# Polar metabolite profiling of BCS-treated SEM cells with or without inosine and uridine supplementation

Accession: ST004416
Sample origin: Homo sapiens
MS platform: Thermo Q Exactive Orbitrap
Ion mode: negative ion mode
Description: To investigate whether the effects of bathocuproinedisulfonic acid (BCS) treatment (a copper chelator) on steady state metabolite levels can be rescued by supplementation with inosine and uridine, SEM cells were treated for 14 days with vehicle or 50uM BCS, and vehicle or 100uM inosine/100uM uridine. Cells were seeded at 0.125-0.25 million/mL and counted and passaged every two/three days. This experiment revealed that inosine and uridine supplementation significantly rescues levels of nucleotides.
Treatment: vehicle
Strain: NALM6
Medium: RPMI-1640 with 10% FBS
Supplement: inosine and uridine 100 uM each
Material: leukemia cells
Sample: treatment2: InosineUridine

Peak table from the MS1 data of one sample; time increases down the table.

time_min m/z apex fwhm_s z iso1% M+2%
8.72 265.056 1.3e6 32 - - -
8.72 261.073 1.2e6 17 - - -
8.72 137.042 9.5e5 14 - - -
8.72 124.000 7.6e5 30 - - -
8.72 295.067 4.4e5 14 - - -
8.72 98.025 3.3e5 18 - - -
8.72 425.085 3.2e5 18 - - -
8.72 362.993 3.1e5 17 - - -
8.72 628.071 3.0e5 8 - - -
8.72 187.026 2.9e5 18 - - -
8.72 275.013 2.6e5 11 - - -
8.72 145.063 2.5e5 17 - - -
8.72 108.005 2.4e5 11 - - -
8.74 132.032 1.5e6 16 - - -
8.74 138.987 5.3e5 6 - - -
8.74 349.059 3.8e5 21 - - -
8.74 233.031 2.7e5 20 - - -
8.74 377.072 2.7e5 8 - - -
8.74 199.026 2.7e5 11 - - -
8.74 157.125 2.3e5 181 - - -
8.74 142.016 2.1e5 7 - - -
8.76 199.991 3.3e5 20 - - -
8.76 161.047 2.7e5 20 - - -
8.76 259.977 2.4e5 9 - - -
8.76 198.986 2.3e5 21 - - -
8.76 139.995 2.0e5 28 - - -
8.78 361.022 5.8e5 25 - - -
8.78 475.066 4.0e5 20 - - -
8.78 242.176 2.8e5 22 - - -
8.80 453.088 5.9e5 32 - - -
8.80 619.098 4.7e5 28 - - -
8.80 437.020 3.9e5 12 - - -
8.80 322.980 2.3e5 13 - - -
8.80 393.068 2.1e5 16 - - -
8.80 231.051 2.0e5 10 - - -
8.80 506.082 1.9e5 7 - - -
8.82 461.074 1.7e6 31 - - -
8.82 335.062 5.4e5 15 - - -
8.82 477.069 5.1e5 24 - - -
8.82 467.085 3.5e5 11 - - -
